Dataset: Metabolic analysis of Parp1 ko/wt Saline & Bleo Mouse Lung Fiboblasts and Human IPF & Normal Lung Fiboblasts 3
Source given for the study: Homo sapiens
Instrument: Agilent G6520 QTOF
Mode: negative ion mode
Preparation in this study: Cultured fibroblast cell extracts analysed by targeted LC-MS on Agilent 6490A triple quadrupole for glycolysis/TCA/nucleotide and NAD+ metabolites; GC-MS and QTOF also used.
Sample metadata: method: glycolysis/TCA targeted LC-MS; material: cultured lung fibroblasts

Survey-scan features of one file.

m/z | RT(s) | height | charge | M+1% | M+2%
391.569 | 1163 | 1.2e3 | - | - | -
484.963 | 1163 | 9.9e2 | - | - | -
241.219 | 1163 | 5.7e2 | - | - | -
426.019 | 1164 | 1.0e3 | - | - | -
241.976 | 1164 | 5.4e2 | - | - | -
257.000 | 1164 | 5.3e2 | - | - | -
289.028 | 1164 | 4.9e2 | - | - | -
408.012 | 1165 | 7.2e2 | - | - | -
989.002 | 1165 | 5.2e2 | - | - | -
288.958 | 1166 | 8.3e2 | - | - | -
398.991 | 1167 | 1.1e3 | - | - | -
820.039 | 1167 | 9.4e2 | - | - | -
112.011 | 1168 | 8.8e2 | - | - | -
728.991 | 1168 | 5.4e2 | - | - | -
994.015 | 1168 | 4.7e2 | - | - | -
73.029 | 1169 | 9.6e2 | - | - | -
972.032 | 1170 | 6.9e2 | - | - | -
143.105 | 1171 | 8.7e2 | - | - | -
1138.013 | 1171 | 4.9e2 | - | - | -
462.979 | 1173 | 1.2e3 | - | - | -
952.017 | 1173 | 1.0e3 | - | - | -
383.028 | 1173 | 7.6e2 | - | - | -
1136.034 | 1174 | 1.1e3 | 1 | 29 | -
176.983 | 1174 | 7.9e2 | - | - | -
305.020 | 1174 | 7.0e2 | - | - | -
281.244 | 1174 | 4.9e2 | - | - | -
242.946 | 1175 | 6.0e2 | - | - | -
210.981 | 1175 | 5.3e2 | - | - | -
305.025 | 1175 | 5.2e2 | - | - | -
693.971 | 1175 | 4.8e2 | - | - | -
258.916 | 1176 | 6.3e2 | - | - | -
121.033 | 1177 | 7.9e2 | - | - | -
548.039 | 1177 | 7.0e2 | - | - | -
414.939 | 1178 | 1.0e3 | - | - | -
282.953 | 1178 | 7.4e2 | - | - | -
548.045 | 1178 | 7.4e2 | - | - | -
136.891 | 1178 | 7.1e2 | - | - | -
416.904 | 1178 | 5.8e2 | - | - | -
156.942 | 1178 | 5.2e2 | - | - | -
408.930 | 1179 | 8.7e2 | - | - | -
600.935 | 1179 | 8.3e2 | - | - | -
235.179 | 1179 | 5.1e2 | - | - | -
438.931 | 1179 | 4.8e2 | - | - | -
222.939 | 1180 | 6.3e2 | - | - | -
171.101 | 1181 | 8.0e2 | - | - | -
285.099 | 1181 | 7.9e2 | - | - | -
210.985 | 1181 | 6.5e2 | - | - | -
982.461 | 1181 | 5.1e2 | - | - | -
150.934 | 1181 | 4.8e2 | - | - | -
228.940 | 1182 | 9.5e2 | - | - | -
989.006 | 1182 | 5.8e2 | - | - | -
264.946 | 1183 | 1.1e3 | - | - | -
365.939 | 1183 | 7.6e2 | - | - | -
196.975 | 1183 | 7.1e2 | - | - | -
270.948 | 1183 | 5.9e2 | - | - | -
442.876 | 1183 | 5.1e2 | - | - | -
281.249 | 1183 | 4.9e2 | - | - | -
418.913 | 1183 | 4.8e2 | - | - | -
474.905 | 1183 | 4.7e2 | - | - | -
287.962 | 1184 | 1.0e3 | - | - | -
314.956 | 1184 | 8.4e2 | - | - | -
414.996 | 1184 | 6.0e2 | - | - | -
391.022 | 1184 | 5.5e2 | - | - | -
311.025 | 1184 | 5.0e2 | - | - | -
194.906 | 1186 | 8.7e2 | - | - | -
261.060 | 1187 | 6.5e2 | - | - | -
444.910 | 1188 | 7.3e2 | - | - | -
299.000 | 1188 | 4.9e2 | - | - | -
382.916 | 1189 | 8.8e2 | - | - | -
266.909 | 1189 | 8.0e2 | - | - | -
138.928 | 1189 | 5.2e2 | - | - | -
296.945 | 1190 | 8.5e2 | - | - | -
116.968 | 1191 | 8.3e2 | - | - | -
374.948 | 1191 | 8.1e2 | - | - | -
178.884 | 1191 | 7.9e2 | - | - | -
361.031 | 1191 | 7.8e2 | - | - | -
229.011 | 1191 | 7.1e2 | - | - | -
241.216 | 1191 | 5.3e2 | - | - | -
259.025 | 1191 | 5.3e2 | - | - | -
1034.985 | 1192 | 4.8e2 | - | - | -
115.076 | 1193 | 5.2e2 | - | - | -
437.882 | 1193 | 5.0e2 | - | - | -
138.980 | 1194 | 6.6e2 | - | - | -
193.050 | 1194 | 5.7e2 | - | - | -
374.955 | 1195 | 7.5e2 | - | - | -
266.904 | 1196 | 9.5e2 | - | - | -
188.958 | 1196 | 9.1e2 | - | - | -
210.932 | 1196 | 6.4e2 | - | - | -
235.182 | 1197 | 6.0e2 | - | - | -
316.946 | 1198 | 6.3e2 | - | - | -
693.967 | 1198 | 5.0e2 | - | - | -
336.958 | 1199 | 9.0e2 | - | - | -
157.935 | 1199 | 5.2e2 | - | - | -
158.929 | 1200 | 7.4e2 | - | - | -
299.003 | 1200 | 6.5e2 | - | - | -
525.023 | 1200 | 4.9e2 | - | - | -
278.935 | 1201 | 9.7e2 | - | - | -
348.924 | 1201 | 8.7e2 | - | - | -
418.876 | 1201 | 8.5e2 | - | - | -
155.945 | 1201 | 7.9e2 | - | - | -
312.908 | 1201 | 7.7e2 | - | - | -
324.925 | 1201 | 7.5e2 | - | - | -
1080.008 | 1202 | 7.2e2 | - | - | -
910.029 | 1202 | 5.7e2 | - | - | -
709.942 | 1202 | 5.1e2 | - | - | -
615.983 | 1203 | 9.8e2 | - | - | -
856.980 | 1203 | 8.5e2 | - | - | -
882.019 | 1203 | 6.2e2 | - | - | -
208.069 | 1203 | 5.1e2 | - | - | -
440.034 | 1204 | 1.2e3 | - | - | -
612.007 | 1204 | 1.1e3 | - | - | -
138.926 | 1204 | 8.2e2 | - | - | -
176.982 | 1204 | 6.7e2 | - | - | -
511.004 | 1204 | 6.4e2 | - | - | -
149.967 | 1204 | 5.6e2 | - | - | -
119.135 | 1205 | 1.0e3 | - | - | -
433.293 | 1205 | 6.3e2 | - | - | -
375.050 | 1206 | 5.0e2 | - | - | -
450.000 | 1206 | 4.8e2 | - | - | -
897.011 | 1207 | 6.1e2 | - | - | -
155.948 | 1207 | 5.6e2 | - | - | -
401.903 | 1207 | 4.7e2 | - | - | -
293.993 | 1208 | 7.1e2 | - | - | -
877.009 | 1208 | 6.2e2 | - | - | -
633.989 | 1208 | 5.8e2 | - | - | -
529.995 | 1209 | 1.0e3 | - | - | -
603.956 | 1209 | 5.5e2 | - | - | -
507.998 | 1209 | 5.1e2 | - | - | -
1040.319 | 1209 | 5.1e2 | - | - | -
607.972 | 1210 | 7.6e2 | - | - | -
525.978 | 1210 | 7.2e2 | - | - | -
121.030 | 1210 | 5.7e2 | - | - | -
486.979 | 1210 | 5.2e2 | - | - | -
152.938 | 1210 | 5.0e2 | - | - | -
612.009 | 1211 | 1.2e3 | - | - | -
463.972 | 1211 | 1.0e3 | - | - | -
877.000 | 1211 | 6.8e2 | - | - | -
373.972 | 1211 | 6.2e2 | - | - | -
505.985 | 1212 | 7.1e2 | - | - | -
382.899 | 1212 | 6.4e2 | - | - | -
208.072 | 1212 | 6.3e2 | - | - | -
301.013 | 1213 | 6.3e2 | - | - | -
728.991 | 1213 | 5.8e2 | - | - | -
296.000 | 1213 | 5.5e2 | - | - | -
262.963 | 1213 | 5.3e2 | - | - | -
288.954 | 1214 | 1.0e3 | - | - | -
129.089 | 1214 | 8.4e2 | - | - | -
292.890 | 1214 | 5.3e2 | - | - | -
371.973 | 1215 | 6.8e2 | - | - | -
154.993 | 1216 | 8.8e2 | - | - | -
171.136 | 1216 | 7.6e2 | - | - | -
193.048 | 1216 | 5.4e2 | - | - | -
978.978 | 1217 | 8.4e2 | - | - | -
463.979 | 1217 | 6.2e2 | - | - | -
171.101 | 1218 | 9.7e2 | - | - | -
323.933 | 1218 | 6.5e2 | - | - | -
378.990 | 1219 | 1.1e3 | - | - | -
1007.997 | 1219 | 8.3e2 | - | - | -
117.017 | 1220 | 1.1e3 | - | - | -
274.879 | 1220 | 5.9e2 | - | - | -
257.922 | 1221 | 7.1e2 | - | - | -
111.009 | 1221 | 5.8e2 | - | - | -
295.992 | 1221 | 4.8e2 | - | - | -
261.056 | 1223 | 7.2e2 | - | - | -
311.907 | 1223 | 5.5e2 | - | - | -
272.881 | 1224 | 9.1e2 | - | - | -
335.900 | 1224 | 6.1e2 | - | - | -
313.904 | 1224 | 5.9e2 | - | - | -
364.890 | 1224 | 5.6e2 | - | - | -
260.921 | 1224 | 5.0e2 | - | - | -
635.358 | 1224 | 5.0e2 | - | - | -
261.060 | 1225 | 7.9e2 | - | - | -
338.897 | 1225 | 7.3e2 | - | - | -
174.986 | 1225 | 6.4e2 | - | - | -
329.925 | 1225 | 5.3e2 | - | - | -
196.904 | 1225 | 4.9e2 | - | - | -
198.952 | 1226 | 6.1e2 | - | - | -
196.901 | 1226 | 5.7e2 | - | - | -
209.932 | 1227 | 7.8e2 | - | - | -
1063.020 | 1227 | 7.8e2 | - | - | -
115.076 | 1227 | 7.3e2 | - | - | -
478.882 | 1227 | 6.3e2 | - | - | -
994.025 | 1227 | 5.0e2 | - | - | -
235.179 | 1228 | 5.0e2 | - | - | -
396.865 | 1229 | 8.0e2 | - | - | -
257.924 | 1230 | 1.1e3 | - | - | -
249.033 | 1230 | 8.9e2 | - | - | -
287.909 | 1230 | 6.4e2 | - | - | -
152.936 | 1230 | 4.7e2 | - | - | -
378.988 | 1231 | 1.1e3 | - | - | -
487.286 | 1231 | 9.6e2 | - | - | -
284.267 | 1231 | 6.7e2 | - | - | -
233.923 | 1232 | 1.0e3 | - | - | -
121.031 | 1232 | 7.8e2 | - | - | -
259.921 | 1232 | 6.6e2 | - | - | -
208.071 | 1232 | 4.9e2 | - | - | -
982.292 | 1233 | 9.9e2 | - | - | -
882.026 | 1233 | 7.0e2 | - | - | -
314.907 | 1233 | 6.9e2 | - | - | -
487.285 | 1234 | 1.0e3 | - | - | -
